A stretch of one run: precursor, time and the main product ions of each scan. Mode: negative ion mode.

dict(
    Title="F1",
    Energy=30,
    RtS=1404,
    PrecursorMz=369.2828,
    moz=np.array([59.014, 61.988, 99.009, 141.018, 287.995, 293.824, 369.280]),
    rel_int=np.array([528, 209, 437, 325, 200, 182, 999])
)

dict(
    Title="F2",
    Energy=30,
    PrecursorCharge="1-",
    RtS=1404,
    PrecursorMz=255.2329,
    moz=np.array([255.162, 255.205, 255.233, 255.304]),
    rel_int=np.array([6, 25, 999, 7])
)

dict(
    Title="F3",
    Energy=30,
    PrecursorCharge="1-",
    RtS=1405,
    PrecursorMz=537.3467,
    moz=np.array([59.014, 96.039, 146.965, 260.740, 477.331]),
    rel_int=np.array([999, 424, 453, 451, 539])
)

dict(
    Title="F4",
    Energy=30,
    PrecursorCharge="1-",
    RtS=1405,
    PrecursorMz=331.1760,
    moz=np.array([59.014, 142.107, 194.130, 218.838, 295.798]),
    rel_int=np.array([999, 433, 449, 366, 391])
)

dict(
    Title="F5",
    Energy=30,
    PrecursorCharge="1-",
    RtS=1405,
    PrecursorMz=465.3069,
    moz=np.array([59.014, 172.330, 405.286]),
    rel_int=np.array([999, 116, 469])
)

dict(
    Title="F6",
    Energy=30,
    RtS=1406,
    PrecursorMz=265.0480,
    moz=np.array([52.299, 55.725, 59.113, 76.932, 90.557, 120.400, 121.029, 151.643, 257.627, 263.515]),
    rel_int=np.array([100, 99, 100, 98, 116, 100, 999, 105, 104, 116])
)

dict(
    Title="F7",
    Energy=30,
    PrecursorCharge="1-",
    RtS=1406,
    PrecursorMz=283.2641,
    moz=np.array([283.183, 283.199, 283.264, 283.328, 283.347]),
    rel_int=np.array([6, 6, 999, 6, 7])
)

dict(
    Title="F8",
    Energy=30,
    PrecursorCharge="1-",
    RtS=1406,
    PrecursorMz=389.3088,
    moz=np.array([59.014]),
    rel_int=np.array([999])
)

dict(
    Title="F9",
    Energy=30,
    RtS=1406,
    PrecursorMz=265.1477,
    moz=np.array([62.262, 88.434, 100.023, 121.029, 265.149]),
    rel_int=np.array([90, 72, 83, 999, 307])
)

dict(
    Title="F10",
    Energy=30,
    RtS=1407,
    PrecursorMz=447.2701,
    moz=np.array([59.014, 118.969, 119.947, 141.017, 177.907, 283.266, 365.267]),
    rel_int=np.array([403, 289, 482, 752, 290, 999, 819])
)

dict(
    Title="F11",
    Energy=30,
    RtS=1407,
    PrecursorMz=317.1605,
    moz=np.array([59.014, 146.966, 191.986, 234.977, 235.974]),
    rel_int=np.array([999, 313, 245, 362, 536])
)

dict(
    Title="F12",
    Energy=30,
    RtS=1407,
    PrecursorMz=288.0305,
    moz=np.array([59.014, 203.973, 227.973, 228.980]),
    rel_int=np.array([999, 153, 156, 47])
)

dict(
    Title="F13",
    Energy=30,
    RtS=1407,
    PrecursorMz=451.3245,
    moz=np.array([61.989, 119.947, 121.029, 146.966, 279.875]),
    rel_int=np.array([117, 76, 999, 76, 85])
)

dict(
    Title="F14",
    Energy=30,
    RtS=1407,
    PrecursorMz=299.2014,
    moz=np.array([59.014, 112.890, 131.108, 190.138, 217.004, 238.783, 239.159, 299.202]),
    rel_int=np.array([478, 150, 179, 147, 410, 136, 173, 999])
)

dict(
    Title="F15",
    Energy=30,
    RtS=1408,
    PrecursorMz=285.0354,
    moz=np.array([59.014, 121.029, 141.017, 203.033]),
    rel_int=np.array([230, 999, 74, 307])
)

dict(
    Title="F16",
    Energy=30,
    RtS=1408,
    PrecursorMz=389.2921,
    moz=np.array([59.014]),
    rel_int=np.array([999])
)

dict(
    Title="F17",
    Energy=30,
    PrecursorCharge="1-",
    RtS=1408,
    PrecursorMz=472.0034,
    moz=np.array([61.988, 143.992, 213.148]),
    rel_int=np.array([615, 999, 261])
)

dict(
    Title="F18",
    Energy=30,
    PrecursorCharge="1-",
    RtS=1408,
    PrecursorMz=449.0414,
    moz=np.array([121.030, 141.018, 149.058, 203.033, 277.815, 347.131]),
    rel_int=np.array([545, 335, 197, 999, 202, 179])
)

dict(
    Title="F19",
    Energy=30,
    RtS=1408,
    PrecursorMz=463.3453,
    moz=np.array([59.014, 61.784, 124.464, 283.265, 310.486, 403.304]),
    rel_int=np.array([315, 81, 88, 999, 84, 131])
)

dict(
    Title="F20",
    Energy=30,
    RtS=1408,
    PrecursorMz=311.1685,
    moz=np.array([83.025, 98.025, 146.966, 215.056, 223.207, 311.170]),
    rel_int=np.array([422, 326, 343, 327, 999, 876])
)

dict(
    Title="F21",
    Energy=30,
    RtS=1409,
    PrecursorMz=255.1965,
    moz=np.array([255.204, 255.233]),
    rel_int=np.array([25, 999])
)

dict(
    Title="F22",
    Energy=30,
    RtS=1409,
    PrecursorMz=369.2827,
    moz=np.array([59.014, 61.988, 99.009, 141.017, 146.965, 285.857, 332.661, 369.283]),
    rel_int=np.array([648, 307, 362, 432, 236, 241, 288, 999])
)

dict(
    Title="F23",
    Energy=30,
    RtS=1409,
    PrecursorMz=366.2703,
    moz=np.array([61.989, 72.882, 119.947, 121.030, 152.951, 203.033, 284.267, 301.938, 314.898]),
    rel_int=np.array([187, 157, 547, 999, 141, 581, 820, 160, 155])
)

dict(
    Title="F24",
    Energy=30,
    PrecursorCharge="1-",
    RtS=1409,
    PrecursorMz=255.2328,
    moz=np.array([255.162, 255.204, 255.233, 255.304]),
    rel_int=np.array([7, 26, 999, 7])
)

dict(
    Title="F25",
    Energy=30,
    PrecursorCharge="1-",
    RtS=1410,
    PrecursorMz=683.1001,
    moz=np.array([97.211, 110.537, 139.953, 150.028, 183.407, 283.417]),
    rel_int=np.array([864, 955, 895, 999, 937, 943])
)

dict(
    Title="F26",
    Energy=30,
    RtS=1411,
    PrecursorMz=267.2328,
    moz=np.array([146.152, 267.233]),
    rel_int=np.array([65, 999])
)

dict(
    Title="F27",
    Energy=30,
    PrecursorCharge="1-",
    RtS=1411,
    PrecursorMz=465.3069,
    moz=np.array([59.014, 88.954, 173.833, 405.289]),
    rel_int=np.array([999, 105, 107, 347])
)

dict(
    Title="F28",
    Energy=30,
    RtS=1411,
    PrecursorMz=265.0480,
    moz=np.array([63.009, 69.737, 70.573, 100.304, 105.263, 121.029]),
    rel_int=np.array([111, 120, 85, 110, 90, 999])
)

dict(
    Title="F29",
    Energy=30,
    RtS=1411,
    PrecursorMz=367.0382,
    moz=np.array([54.051, 121.029, 141.017, 203.032, 241.887, 284.267, 308.968]),
    rel_int=np.array([99, 999, 239, 615, 103, 239, 115])
)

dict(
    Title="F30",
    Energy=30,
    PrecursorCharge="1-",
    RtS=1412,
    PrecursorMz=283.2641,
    moz=np.array([283.183, 283.264, 283.347]),
    rel_int=np.array([7, 999, 7])
)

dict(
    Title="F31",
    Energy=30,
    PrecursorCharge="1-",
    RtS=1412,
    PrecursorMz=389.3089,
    moz=np.array([59.014]),
    rel_int=np.array([999])
)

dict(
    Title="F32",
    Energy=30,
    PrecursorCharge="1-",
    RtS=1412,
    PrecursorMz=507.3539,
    moz=np.array([59.014, 115.709, 132.624, 178.988, 401.861]),
    rel_int=np.array([999, 259, 301, 321, 241])
)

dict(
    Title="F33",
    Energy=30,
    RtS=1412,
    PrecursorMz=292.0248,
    moz=np.array([52.075, 59.014, 61.988, 86.960, 248.203]),
    rel_int=np.array([212, 570, 999, 193, 873])
)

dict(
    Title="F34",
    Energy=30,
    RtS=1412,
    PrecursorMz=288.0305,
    moz=np.array([59.014, 203.973, 227.973, 228.981]),
    rel_int=np.array([999, 146, 160, 43])
)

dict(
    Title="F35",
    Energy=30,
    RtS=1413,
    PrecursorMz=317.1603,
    moz=np.array([59.014, 106.119, 146.966, 199.031, 228.166, 234.979, 235.974]),
    rel_int=np.array([999, 222, 334, 207, 209, 302, 403])
)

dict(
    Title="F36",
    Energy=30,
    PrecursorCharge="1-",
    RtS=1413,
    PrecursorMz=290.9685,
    moz=np.array([59.014, 61.988, 127.001]),
    rel_int=np.array([129, 999, 74])
)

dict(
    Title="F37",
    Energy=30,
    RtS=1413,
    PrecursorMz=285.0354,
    moz=np.array([59.014, 121.029, 141.017, 203.033, 281.078]),
    rel_int=np.array([255, 999, 98, 363, 54])
)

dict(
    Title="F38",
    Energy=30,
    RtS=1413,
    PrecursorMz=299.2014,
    moz=np.array([59.014, 87.945, 136.822, 217.004, 299.202]),
    rel_int=np.array([580, 190, 198, 563, 999])
)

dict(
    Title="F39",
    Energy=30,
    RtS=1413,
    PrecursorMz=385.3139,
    moz=np.array([61.988, 350.487, 369.284, 385.317]),
    rel_int=np.array([565, 428, 999, 474])
)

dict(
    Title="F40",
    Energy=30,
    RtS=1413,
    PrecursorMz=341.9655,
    moz=np.array([61.988, 68.996, 77.031, 112.986, 119.947, 158.098, 204.076, 224.964, 239.041, 257.921]),
    rel_int=np.array([208, 193, 153, 999, 163, 149, 143, 139, 181, 154])
)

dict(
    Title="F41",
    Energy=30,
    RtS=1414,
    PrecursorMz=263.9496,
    moz=np.array([50.668, 65.117, 67.800, 79.221, 197.556]),
    rel_int=np.array([928, 999, 980, 855, 996])
)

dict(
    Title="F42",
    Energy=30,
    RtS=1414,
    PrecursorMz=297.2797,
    moz=np.array([121.029, 297.282]),
    rel_int=np.array([558, 999])
)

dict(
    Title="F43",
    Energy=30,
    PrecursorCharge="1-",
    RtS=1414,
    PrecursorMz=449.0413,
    moz=np.array([65.031, 96.955, 121.030, 141.017, 203.033]),
    rel_int=np.array([209, 258, 782, 392, 999])
)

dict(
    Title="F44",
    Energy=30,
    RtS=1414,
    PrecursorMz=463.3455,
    moz=np.array([59.014, 61.988, 283.264, 403.307]),
    rel_int=np.array([357, 107, 999, 152])
)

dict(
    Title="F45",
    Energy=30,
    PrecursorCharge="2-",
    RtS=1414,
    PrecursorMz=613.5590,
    moz=np.array([203.034, 282.784, 283.264, 384.817, 677.275]),
    rel_int=np.array([227, 152, 999, 136, 135])
)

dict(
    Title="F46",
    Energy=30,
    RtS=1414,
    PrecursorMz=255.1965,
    moz=np.array([255.204, 255.233]),
    rel_int=np.array([28, 999])
)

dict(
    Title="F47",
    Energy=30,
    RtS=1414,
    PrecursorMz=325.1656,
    moz=np.array([61.989, 133.003, 144.950, 148.936, 213.872]),
    rel_int=np.array([999, 740, 769, 710, 641])
)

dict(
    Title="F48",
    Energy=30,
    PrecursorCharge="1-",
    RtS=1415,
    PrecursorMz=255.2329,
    moz=np.array([255.162, 255.204, 255.233, 255.304]),
    rel_int=np.array([6, 25, 999, 8])
)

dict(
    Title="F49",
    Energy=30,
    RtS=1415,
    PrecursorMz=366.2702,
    moz=np.array([74.977, 119.947, 121.030, 201.090, 203.033, 284.267]),
    rel_int=np.array([194, 701, 999, 188, 654, 957])
)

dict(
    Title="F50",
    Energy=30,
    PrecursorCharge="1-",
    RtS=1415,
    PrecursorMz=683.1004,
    moz=np.array([73.263, 98.293, 188.693, 520.419]),
    rel_int=np.array([999, 856, 888, 951])
)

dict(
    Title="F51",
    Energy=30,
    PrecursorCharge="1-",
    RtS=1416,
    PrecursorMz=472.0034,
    moz=np.array([52.921, 61.988, 62.072, 143.991]),
    rel_int=np.array([167, 550, 199, 999])
)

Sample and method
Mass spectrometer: Thermo Orbitrap ID-X Tribrid
Run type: pooled QC
Method: negative mode lipidomics, C18
Sample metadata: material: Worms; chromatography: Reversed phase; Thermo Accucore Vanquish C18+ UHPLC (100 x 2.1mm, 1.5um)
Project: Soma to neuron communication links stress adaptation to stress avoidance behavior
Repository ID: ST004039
